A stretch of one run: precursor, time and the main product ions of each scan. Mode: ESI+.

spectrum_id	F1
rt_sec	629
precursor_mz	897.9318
245.2271;4
247.2394;4
262.2531;20
263.2354;8
263.2583;9
264.2690;60
265.2717;32
337.2731;5
339.2856;6
392.3870;7
573.4817;5
575.4990;34
576.5076;11
587.5038;10
589.5159;96
591.5289;89
597.4894;5
598.4926;5
599.5032;56
600.5035;99
601.5164;100
602.5237;12
603.5311;43
612.6070;11
613.6084;31
614.6195;19
614.6578;4
615.5317;62
615.6268;40
617.5497;10
629.5472;6
871.7673;6
879.7784;17
880.7500;48
894.9889;4
895.0153;4

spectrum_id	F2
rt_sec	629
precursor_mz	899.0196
263.2373;3
264.2682;2
265.2628;3
313.2711;1
337.2725;1
339.2894;2
551.5010;11
575.5019;1
577.5156;7
597.4925;1
599.5015;61
600.5051;2
601.5173;100
603.5294;4
613.6126;1
614.6112;2
615.6243;1
625.5165;8
863.7457;3
881.7559;30
895.9108;1

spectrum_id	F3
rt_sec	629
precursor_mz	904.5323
263.2340;7
263.2537;5
264.2402;7
265.2642;7
288.2839;3
314.2793;3
316.2785;3
339.2808;7
341.2989;3
551.5049;8
552.5087;9
552.5350;6
553.5089;8
554.5225;5
577.5128;10
578.5224;4
579.5204;14
580.5329;7
599.5061;33
600.5020;12
601.5121;82
602.5125;41
603.5245;78
604.5305;100
605.5395;88
606.5448;60
607.5432;20
622.4856;3
628.5330;9
629.5372;12
630.5406;11
630.5658;3
631.5439;6
868.7701;5
886.7830;30
887.7812;20

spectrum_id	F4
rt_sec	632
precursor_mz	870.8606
121.1018;1
123.1172;1
135.1175;1
137.1324;1
151.1488;1
165.1619;1
221.2235;2
239.2366;7
247.2419;2
264.2693;21
265.2520;6
313.2734;4
339.2870;2
392.3882;2
503.4644;1
523.4717;1
549.4861;11
549.7439;1
551.4993;37
573.4877;2
575.6863;2
575.7221;1
577.5149;44
578.5362;8
578.7191;1
578.8915;1
579.1031;2
579.4521;1
579.5327;4
586.5922;1
599.5021;1
605.5465;9
614.6243;20
850.7657;1
853.7305;1
870.8622;100

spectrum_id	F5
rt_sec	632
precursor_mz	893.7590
59.0648;2
60.0876;2
264.2671;1
468.3805;1
549.4788;1
551.5093;5
577.4656;1
577.5178;20
578.5203;5
591.5382;2
599.4980;1
605.5470;1
611.4753;1
611.5104;1
613.4935;5
619.5262;1
623.4982;1
769.6310;1
833.7646;4
834.7506;1
870.9174;1
890.9543;1
893.7487;100

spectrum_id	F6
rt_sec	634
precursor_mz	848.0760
97.1053;4
547.4731;75
548.4783;76
549.4926;78
550.4930;95
573.4855;21
574.4940;50
575.4897;5
576.4977;55
576.5187;36
577.5161;100
591.5356;56
601.5237;38
601.5516;16
602.5239;70

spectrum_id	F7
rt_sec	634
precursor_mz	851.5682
239.2371;1
265.2522;1
549.4868;3
550.4915;5
551.5021;29
552.5062;44
576.6950;1
577.5183;56
578.5217;100
579.5322;1
580.5367;2
605.5491;2
606.5523;4
834.7594;2

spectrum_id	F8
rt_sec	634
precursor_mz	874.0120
135.1181;2
239.2367;2
261.2169;2
263.2339;2
264.2407;3
265.2711;2
313.2773;2
520.4500;4
573.4886;8
574.4881;17
575.5015;48
576.5043;100
576.5613;2
577.5151;10
578.5187;10
579.5509;4
589.4905;2
591.4954;3
591.5283;6
599.4991;30
600.5062;75
601.5159;8
602.5212;17
603.5399;2
617.5121;4
838.7435;3
855.7341;11
856.7470;49
870.9828;2

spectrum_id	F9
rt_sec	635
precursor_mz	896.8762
121.1017;2
135.1168;2
151.1506;1
239.2381;6
245.2287;1
247.2422;3
262.2540;8
263.2363;3
264.2691;6
265.2529;9
267.2679;1
313.2753;5
319.2657;1
339.2879;4
341.3039;1
551.4978;1
575.5015;35
577.5157;53
578.5411;5
578.8993;2
579.5288;35
599.5030;12
601.6030;1
601.6290;2
603.5314;50
604.5707;1
604.5962;2
605.1073;2
605.5473;8
612.6049;8
614.6212;7
640.6393;1
841.7747;1
876.8042;4
879.7405;3
896.8759;100

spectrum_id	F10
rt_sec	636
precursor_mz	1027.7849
116.9670;6
195.0363;100
603.5411;10
629.5558;11
651.5273;7
679.5284;2
679.5703;17
1027.7848;55

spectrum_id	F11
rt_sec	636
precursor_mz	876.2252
239.2382;1
263.2373;3
265.2516;1
313.2752;1
575.5027;61
576.5065;20
577.2407;1
577.5178;100
578.5213;20
579.5323;40
580.4920;1
580.5408;1
601.5181;10
601.6325;2
602.5220;22
603.5336;94
604.5381;4
605.5446;4
858.7729;3
859.7715;7
873.0193;2
874.0137;1
874.0502;1

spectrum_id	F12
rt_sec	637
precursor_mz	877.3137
239.2374;1
263.2361;2
265.2528;2
313.2736;1
575.5027;51
576.5052;1
577.5180;99
578.5219;3
579.5336;43
580.5375;1
601.6281;1
603.5339;100
604.5382;2
605.5498;3
859.7740;3
874.0248;1

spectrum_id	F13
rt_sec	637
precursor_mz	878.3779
239.2381;1
263.2359;2
264.2399;1
265.2532;2
266.2567;1
313.2740;1
575.5021;27
576.5059;52
577.5175;49
578.5209;91
579.5309;28
580.5364;44
581.5397;3
603.5333;46
604.5374;100
605.5411;7
606.5530;3
860.7770;4
875.0192;2

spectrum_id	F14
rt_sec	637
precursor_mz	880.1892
263.2390;2
264.2432;2
265.2517;2
266.2569;2
575.5057;6
576.5068;29
577.5101;66
578.5178;90
579.5252;96
580.5298;98
580.6743;2
581.5405;44
582.5432;33
603.5380;9
604.5378;47
605.5406;100
606.5432;86
607.5530;3
862.7844;7
877.0456;2

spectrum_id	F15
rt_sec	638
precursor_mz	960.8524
102.1284;2
135.1185;3
149.1319;2
163.1466;2
247.2442;2
263.2380;8
265.2530;8
291.2688;2
293.2827;9
337.2738;3
339.2858;6
347.2935;3
367.3183;3
503.3671;3
575.5057;5
577.5335;2
580.5301;3
581.5386;2
591.5473;2
599.5017;10
601.5180;85
603.5320;57
605.5477;6
606.5575;5
611.5338;5
613.5436;2
627.5340;22
629.5481;100
631.5632;91
639.5658;5
655.5663;7
680.5677;4
893.7939;4
911.8027;14
928.8183;3
943.7581;2

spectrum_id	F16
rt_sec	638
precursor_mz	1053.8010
116.9686;7
134.9800;2
168.9837;1
195.0363;100
908.7740;1
960.7978;2
1053.7997;65

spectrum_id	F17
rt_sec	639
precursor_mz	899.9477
263.2375;2
264.2375;2
265.2531;2
339.2848;1
575.4909;1
576.5018;2
577.5139;1
578.5214;5
599.5001;30
600.5042;58
601.5163;52
602.5203;100
603.5324;4
604.5383;3
626.5294;1
629.5415;1
864.7576;2
882.7590;43
885.8047;1
896.9163;2

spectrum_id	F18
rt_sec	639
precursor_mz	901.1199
263.2378;2
265.2527;2
339.2902;2
577.5140;1
579.5315;2
599.5026;8
599.6205;1
600.5056;2
601.5178;100
602.5242;3
603.5330;62
605.5491;1
627.5351;2
865.7631;1
883.7722;14
897.9309;1

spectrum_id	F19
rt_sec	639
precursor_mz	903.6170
245.2264;1
263.2371;3
265.2530;3
267.2689;1
339.2890;2
341.3050;2
575.5016;3
576.5052;2
577.5178;2
578.5203;1
601.5182;66
602.5220;57
603.5329;100
604.5369;81
605.5488;59
606.5524;51
629.5493;4
630.5519;4
868.7772;2
885.7883;5
886.7928;13
900.9478;2

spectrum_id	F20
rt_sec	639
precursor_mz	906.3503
264.2393;2
265.2526;3
266.2568;2
267.2625;1
340.2926;1
341.3011;2
342.3090;1
576.5051;3
577.5076;2
578.5211;2
579.5271;1
580.5270;2
601.5178;10
602.5197;31
603.5263;70
604.5329;100
605.5413;93
606.5458;99
607.5540;48
608.5590;36
630.5545;2
631.5583;5
632.5654;4
870.7886;2
888.7976;14
902.9562;2
904.8096;2

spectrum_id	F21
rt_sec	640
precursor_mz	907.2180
263.2378;2
264.2385;2
265.2492;2
266.2544;2
341.2985;2
342.3075;2
576.5074;3
577.5088;4
578.5160;2
579.5200;3
580.5294;2
581.5362;2
601.5179;2
602.5217;16
603.5236;47
604.5302;84
605.5375;100
606.5443;96
607.5497;88
608.5565;53
609.5621;33
631.5597;4
632.5593;5
633.5684;6
871.7849;3
889.8020;19

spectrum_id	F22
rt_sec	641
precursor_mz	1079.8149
116.9691;6
134.9791;1
195.0356;100
799.6766;1
921.7610;1
1076.5179;2
1079.8164;66

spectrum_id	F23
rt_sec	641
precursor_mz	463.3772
69.0709;4
71.0581;4
71.0842;4
71.0932;8
81.0751;6
84.0868;4
109.1033;7
111.1157;5
123.1190;3
125.0597;24
127.0381;13
137.0594;11
137.0707;5
139.0754;3
148.0697;3
167.0707;22
179.0791;6
193.1126;6
195.0394;4
207.0284;4
223.0652;17
281.0455;7
297.0851;5
319.3412;13
337.3450;15
341.0204;8
342.0188;18
355.0794;11
402.9963;9
403.3588;56
417.3870;9
427.3631;27
430.0920;28
445.3862;100
446.1246;36
446.3701;18

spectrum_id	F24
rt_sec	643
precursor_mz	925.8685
149.1314;3
263.2378;5
265.2527;9
279.2707;4
339.2881;10
340.2897;4
575.5070;13
576.5047;10
577.5197;11
578.5242;14
589.5170;11
591.5365;7
599.5031;7
600.5082;7
601.5156;70
602.5148;13
603.5309;100
604.5358;32
605.5466;6
615.5321;33
617.5469;97
619.5615;72
624.5095;5
625.5214;13
626.5191;27
627.5259;12
628.5359;24
629.5477;18
631.5637;5
643.5609;9
651.5419;10
652.5373;18
837.6215;3
907.6907;5
908.7743;42
916.8191;4

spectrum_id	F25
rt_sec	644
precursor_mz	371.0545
73.0492;23
114.9553;2
116.9689;31
130.9839;3
134.9805;3
149.0377;1
149.0505;4
178.9688;2
184.8571;3
195.0355;51
195.0560;6
248.9885;5
250.9657;18
250.9930;2
252.9668;3
265.0203;13
266.9984;100
268.9467;10
278.9762;3
281.0528;20
285.0102;10
295.0052;2
310.9986;2
329.0123;11
355.0709;92
371.0539;42

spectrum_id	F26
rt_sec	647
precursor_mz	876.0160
263.2363;3
264.2408;1
575.5000;54
576.5057;99
577.5178;48
578.5201;86
600.6030;1
601.5152;48
602.5212;100
603.5339;4
604.5375;8
840.7539;4
857.7236;2
858.7601;17

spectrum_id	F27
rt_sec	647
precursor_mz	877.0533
265.2534;2
575.5020;15
576.5057;5
577.5180;100
578.5206;5
579.5316;15
601.5175;1
602.5195;5
603.5333;72
605.5484;2
859.7666;4

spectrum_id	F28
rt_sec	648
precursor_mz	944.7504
247.2421;2
263.2362;3
265.2547;4
293.2858;2
337.2726;2
339.2867;3
491.3736;6
517.3831;2
575.5013;5
577.5108;2
599.4995;18
600.5096;3
601.5151;15
603.5326;36
605.5477;11
613.4811;15
615.4943;2
629.4811;5
629.5486;20
630.5532;2
631.5626;44
633.5784;23
643.5446;2
644.5712;2
645.5752;4
646.5825;6
647.5893;5
657.5827;7
769.5925;4
779.6137;3
875.6990;2
893.7211;8
913.8215;3
927.8370;5
930.8501;3
944.7528;100

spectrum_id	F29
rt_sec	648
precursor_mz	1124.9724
233.1893;1
243.2103;1
261.2220;1
313.2721;1
317.2500;1
337.2703;1
517.4576;1
523.4666;1
545.4554;3
547.4684;5
549.4827;4
549.5192;1
571.4705;7
573.4891;9
575.5012;12
577.5172;3
597.4888;5
599.5003;10
601.5148;9
603.5322;1
683.5894;1
809.7006;2
825.0697;1
825.6940;13
827.7103;25
829.7308;1
835.7211;1
851.7111;20
853.7253;19
855.7488;1
879.7391;9
881.7536;1
1107.9435;5
1121.3569;1
1121.4189;1
1124.9755;100

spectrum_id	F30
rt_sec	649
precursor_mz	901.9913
263.2370;2
265.2525;2
339.2886;2
340.2938;1
599.5022;4
600.5051;9
600.6112;1
601.5175;50
602.5215;100
603.5327;31
604.5363;61
628.5362;2
866.7651;3
884.7761;21
898.9388;2

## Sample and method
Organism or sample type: Rattus norvegicus
Method: QTOF positive mode
Material: mammary gland fat pad
Data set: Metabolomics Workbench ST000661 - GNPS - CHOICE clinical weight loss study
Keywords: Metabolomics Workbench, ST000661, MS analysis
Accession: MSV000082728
